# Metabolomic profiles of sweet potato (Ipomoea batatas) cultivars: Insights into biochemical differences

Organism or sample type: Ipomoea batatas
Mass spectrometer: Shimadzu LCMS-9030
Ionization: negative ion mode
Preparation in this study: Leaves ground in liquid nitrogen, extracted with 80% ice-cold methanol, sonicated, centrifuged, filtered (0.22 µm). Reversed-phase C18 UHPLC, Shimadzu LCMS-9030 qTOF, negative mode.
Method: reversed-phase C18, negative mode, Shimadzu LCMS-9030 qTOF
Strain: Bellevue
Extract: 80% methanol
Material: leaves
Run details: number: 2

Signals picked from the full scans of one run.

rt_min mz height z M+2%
8.37 421.4813 1.0e3 - -
8.37 425.0064 1.1e3 - -
8.38 426.2609 3.0e3 1 -
8.38 423.6869 2.7e3 3 -
8.38 577.1863 1.8e3 - -
8.38 543.2118 1.7e3 - -
8.38 525.1802 2.4e3 - -
8.38 424.7248 1.8e3 - -
8.38 425.1703 1.0e3 - -
8.38 422.3304 9.8e2 - -
8.38 425.1408 9.6e2 - -
8.38 423.9184 2.0e3 - -
8.38 424.5299 1.7e3 - -
8.38 425.6202 1.1e3 - -
8.38 937.4842 1.1e3 - -
8.39 424.4791 2.0e3 - -
8.39 424.7517 1.8e3 - -
8.39 493.2463 1.2e3 - -
8.39 256.1664 1.0e3 - -
8.40 423.5830 2.7e3 - -
8.40 424.6999 2.0e3 2 -
8.40 425.5924 9.5e2 - -
8.40 423.6578 2.1e3 - -
8.41 423.7376 3.3e3 - -
8.41 424.6518 2.1e3 - -
8.41 424.6776 1.8e3 - -
8.41 424.6071 1.7e3 - -
8.41 423.4601 1.4e3 - -
8.41 425.5399 1.3e3 - -
8.42 424.6276 1.9e3 - -
8.42 424.5541 1.9e3 - -
8.42 423.1484 1.3e3 - -
8.42 793.5166 2.2e3 - -
8.42 424.1941 1.4e3 - -
8.42 563.1711 1.3e3 - -
8.42 424.8690 1.0e3 2 -
8.43 423.9983 1.7e3 - -
8.43 521.1638 9.7e2 - -
8.44 474.2723 1.4e3 - -
8.44 423.6892 2.9e3 - -
8.45 423.4302 1.1e3 - -
8.45 256.1782 1.6e3 - -
8.45 740.5706 2.9e3 - -
8.45 424.8131 1.3e3 - -
8.46 371.3173 1.1e3 - -
8.46 423.8106 2.2e3 - -
8.47 423.4917 1.1e3 - -
8.48 788.5824 1.0e3 - -
8.48 327.2909 2.4e3 - -
8.48 423.8823 1.5e3 - -
8.48 541.2349 9.4e2 - -
8.49 423.8254 2.0e3 - -
8.49 447.3737 1.2e3 - -
8.49 778.5468 2.6e3 1 -
8.49 424.0934 1.6e3 3 -
8.49 424.3515 2.0e3 - -
8.49 409.3122 1.5e3 1 -
8.49 536.3897 1.0e3 - -
8.50 423.8563 2.2e3 - -
8.50 423.6742 9.2e2 - -
8.50 985.6148 9.0e2 - -
8.51 423.4820 1.7e3 - -
8.51 256.1822 1.4e3 - -
8.51 424.1990 1.0e3 - -
8.52 741.5740 1.6e3 - -
8.52 583.3174 1.1e3 - -
8.52 341.2704 1.3e3 - -
8.53 423.6306 1.7e3 2 -
8.53 794.5200 1.1e3 - -
8.53 871.5096 1.0e3 - -
8.53 437.2681 2.1e3 1 -
8.53 423.3766 1.9e3 - -
8.54 423.7235 2.3e3 - -
8.54 424.0764 1.3e3 - -
8.54 423.7738 1.7e3 - -
8.54 423.7917 1.3e3 3 -
8.55 423.5792 1.5e3 3 -
8.55 424.0064 9.7e2 - -
8.56 423.8122 1.7e3 - -
8.56 321.2113 1.0e3 - -
8.57 100.9331 2.0e3 - -
8.57 412.1929 1.8e3 - -
8.57 423.5572 1.6e3 - -
8.57 627.2158 1.9e3 1 -
8.57 423.4803 2.0e3 - -
8.57 384.1932 1.8e3 1 -
8.58 425.0693 9.8e2 - -
8.58 483.2092 9.0e2 - -
8.58 481.2114 2.5e3 - -
8.58 423.5786 1.6e3 - -
8.58 424.3981 1.4e3 - -
8.58 423.7706 1.4e3 - -
8.58 508.2297 1.3e3 - -
8.58 560.2315 1.1e3 - -
8.58 506.1751 9.3e2 - -
8.58 650.4604 2.1e3 1 -
8.58 402.1642 1.6e3 - -
8.58 423.8165 1.5e3 - -
8.58 449.3797 1.1e3 - -
8.59 423.7433 2.6e3 3 -
8.59 431.1960 1.4e3 - -
8.59 424.7503 1.2e3 - -
8.59 423.9583 1.4e3 - -
8.59 423.9866 1.2e3 - -
8.60 423.7232 1.6e3 3 -
8.60 423.4469 1.4e3 - -
8.60 423.8689 1.0e3 - -
8.60 255.1483 1.4e3 - -
8.60 423.7904 1.2e3 - -
8.60 423.5519 1.1e3 - -
8.60 424.6069 9.0e2 - -
8.61 423.6013 2.0e3 3 -
8.61 449.3963 2.7e3 - -
8.62 424.7003 1.1e3 - -
8.62 449.8612 1.0e3 - -
8.62 423.8229 1.0e3 - -
8.62 423.1658 1.0e3 3 -
8.62 449.3680 9.4e2 - -
8.62 470.1986 9.3e2 - -
8.62 423.6815 1.6e3 3 -
8.62 450.1702 9.4e2 - -
8.62 423.7756 1.4e3 - -
8.62 424.8104 1.0e3 - -
8.63 450.3868 2.3e3 - -
8.63 423.8502 1.6e3 2 -
8.63 423.8961 1.5e3 - -
8.63 449.7586 1.1e3 - -
8.63 423.7050 9.0e2 - -
8.64 424.1344 1.6e3 - -
8.64 424.0320 1.1e3 - -
8.64 449.6595 9.6e2 - -
8.64 449.7211 1.8e3 - -
8.64 449.7890 1.5e3 - -
8.64 424.3694 2.4e3 - -
8.64 423.6295 1.0e3 - -
8.64 449.9517 9.2e2 - -
8.65 255.1757 2.2e3 - -
8.65 603.2028 1.1e3 - -
8.65 450.6092 1.0e3 - -
8.65 450.4000 4.0e3 - -
8.65 450.0522 1.1e3 - -
8.65 449.8076 1.0e3 - -
8.65 457.3333 1.1e3 - -
8.66 550.1969 1.8e3 - -
8.66 423.5337 1.3e3 - -
8.66 450.7357 1.1e3 - -
8.66 874.5282 2.7e3 - -
8.66 450.1362 1.3e3 - -
8.66 423.6890 1.2e3 - -
8.66 586.2468 9.0e2 - -
8.66 423.7217 1.8e3 - -
8.66 450.8415 1.0e3 - -
8.67 450.1203 1.1e3 - -
8.67 551.1957 1.1e3 - -
8.67 450.8769 9.7e2 3 -
8.67 449.5039 2.6e3 - -
8.67 450.7856 1.2e3 - -
8.67 282.1887 1.1e3 - -
8.67 450.6848 9.7e2 - -
8.67 519.2622 9.4e2 - -
8.67 899.5450 1.9e3 1 -
8.68 585.2436 2.6e3 - -
8.68 921.5265 2.4e3 1 29
8.68 450.7599 1.3e3 - -
8.68 450.6376 1.2e3 - -
8.68 449.8568 1.6e3 - -
8.68 423.9190 1.2e3 - -
8.68 423.6939 1.1e3 2 -
8.69 450.8122 1.3e3 - -
8.69 569.2273 1.2e3 - -
8.69 423.6116 1.2e3 - -
8.69 423.4815 1.3e3 - -
8.69 450.5590 9.3e2 1 -
8.70 423.8534 1.3e3 - -
8.70 449.9699 9.8e2 - -
8.70 449.9037 9.3e2 - -
8.70 449.8930 1.6e3 - -
8.70 449.6125 1.6e3 - -
8.71 450.4169 1.6e3 - -
8.71 449.9970 1.6e3 - -
8.71 449.5401 1.4e3 - -
8.71 450.5315 1.1e3 1 -
8.71 653.2310 1.1e3 - -
8.71 450.7104 1.1e3 - -
8.72 547.2457 1.8e3 - -
8.72 449.8304 1.4e3 - -
8.72 449.8774 1.4e3 - -
8.72 507.2264 1.9e3 - -
8.72 968.3923 1.1e3 - -
8.73 281.2491 2.8e3 - -
8.73 450.3708 1.5e3 - -
8.73 449.7806 1.1e3 3 -
8.73 711.4928 9.0e2 - -
8.73 966.3940 2.1e3 - -
8.74 964.3953 2.5e3 - -
8.74 962.3973 2.0e3 - -
8.74 960.3998 1.2e3 - -
8.74 449.5865 1.1e3 - -
8.74 450.1373 1.1e3 - -
8.74 450.2319 9.3e2 - -
